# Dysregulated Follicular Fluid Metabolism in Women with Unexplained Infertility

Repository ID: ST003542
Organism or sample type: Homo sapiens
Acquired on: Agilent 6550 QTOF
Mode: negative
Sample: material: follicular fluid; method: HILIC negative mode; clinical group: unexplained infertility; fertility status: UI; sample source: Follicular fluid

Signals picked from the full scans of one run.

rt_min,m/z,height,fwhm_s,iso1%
15.30,253.0175,4.4e2,18,-
15.33,343.0825,2.0e3,27,-
15.33,407.0573,7.3e2,17,-
15.33,405.0218,5.5e2,51,-
15.36,317.8759,9.3e2,34,-
15.36,533.1279,5.8e2,55,-
15.36,119.0149,5.0e2,11,-
15.38,344.0854,3.9e2,14,-
15.40,148.0297,4.7e3,59,-
15.43,189.0320,3.6e2,14,-
15.48,339.0870,1.8e3,29,17
15.48,457.1656,3.3e2,11,-
15.48,291.0966,3.0e2,10,-
15.52,298.0290,3.3e2,11,-
15.54,149.0314,1.2e3,68,-
15.54,284.0637,6.1e2,31,-
15.54,157.8591,3.3e2,12,-
15.55,551.1163,3.4e2,7,-
15.55,603.1678,2.9e2,15,-
15.57,471.1278,9.6e2,21,-
15.57,234.9839,4.8e2,55,-
15.57,389.1030,4.5e2,15,-
15.57,347.0801,3.2e2,5,-
15.59,359.0924,1.5e3,41,-
15.59,517.1319,5.2e2,15,-
15.59,457.0788,2.8e2,15,-
15.60,283.0616,4.5e3,31,-
15.60,374.0874,5.3e2,10,-
15.60,509.5512,5.1e2,25,-
15.60,138.8567,3.0e2,21,-
15.64,390.9754,3.4e2,10,-
15.64,179.8364,2.4e2,11,-
15.71,371.0764,1.4e3,36,-
15.71,294.9881,9.3e2,46,-
15.71,356.0853,3.7e2,8,-
15.72,523.0871,2.6e2,15,-
15.74,163.0004,1.1e3,73,-
15.74,360.0953,3.8e2,19,-
15.74,135.8913,3.7e2,62,-
15.76,235.0416,5.7e2,58,-
15.76,144.8670,3.9e2,12,-
15.76,298.0271,3.7e2,11,-
15.76,121.0269,3.3e2,24,-
15.76,203.0506,3.2e2,23,-
15.77,403.1005,2.8e2,15,-
15.79,186.8693,7.2e2,24,-
15.79,163.0204,6.8e2,35,-
15.79,419.1136,4.6e2,49,-
15.79,311.1622,3.7e2,54,-
15.83,174.0534,5.0e2,29,-
15.83,129.0523,4.3e2,24,-
15.83,164.9233,4.2e2,33,-
15.83,287.0714,3.4e2,15,-
15.83,375.0937,3.2e2,13,-
15.87,163.8357,1.7e3,67,-
15.87,251.0367,5.3e2,20,-
15.87,299.9464,5.1e2,63,-
15.87,445.0670,3.6e2,23,-
15.91,161.8385,2.1e3,56,-
15.91,208.0419,1.3e3,39,-
15.91,217.8451,1.0e3,71,-
15.91,172.8343,8.7e2,44,-
15.91,509.5546,3.5e2,7,-
15.93,369.0617,3.3e3,41,19
15.93,220.8409,1.3e3,72,-
15.93,119.0143,5.8e2,55,-
15.93,337.0514,4.8e2,11,-
15.93,201.8297,4.5e2,61,-
15.94,353.0667,3.1e3,37,17
15.94,205.0309,2.7e3,57,-
15.94,264.0679,7.6e2,34,-
15.94,115.9168,5.0e2,66,-
15.94,375.8931,4.9e2,57,-
15.94,141.0156,3.8e2,14,-
15.94,304.0591,3.2e2,21,-
15.94,442.1926,3.0e2,15,-
15.94,222.0369,2.9e2,8,-
15.96,184.8724,1.7e3,76,-
15.96,299.0196,1.2e3,54,-
15.96,174.8336,8.7e2,62,-
15.96,309.0773,7.9e2,18,-
15.96,253.0512,5.7e2,30,-
15.96,207.0454,5.2e2,34,-
15.96,170.0141,4.9e2,40,-
15.96,487.1563,4.2e2,32,-
15.96,573.2684,3.9e2,21,-
15.96,263.1029,3.2e2,7,-
16.00,135.0270,3.5e3,71,-
16.00,179.0511,1.3e3,97,-
16.00,377.0782,1.1e3,19,-
16.00,154.9435,7.6e2,67,-
16.00,166.0407,6.8e2,58,-
16.00,327.0113,6.2e2,30,-
16.00,108.0424,6.1e2,33,-
16.00,144.8662,5.2e2,10,-
16.00,273.0315,5.0e2,23,-
16.00,388.1250,4.2e2,35,-
16.00,196.8730,2.6e2,22,-
16.05,158.8429,3.9e3,73,-
16.05,255.0225,2.4e3,25,-
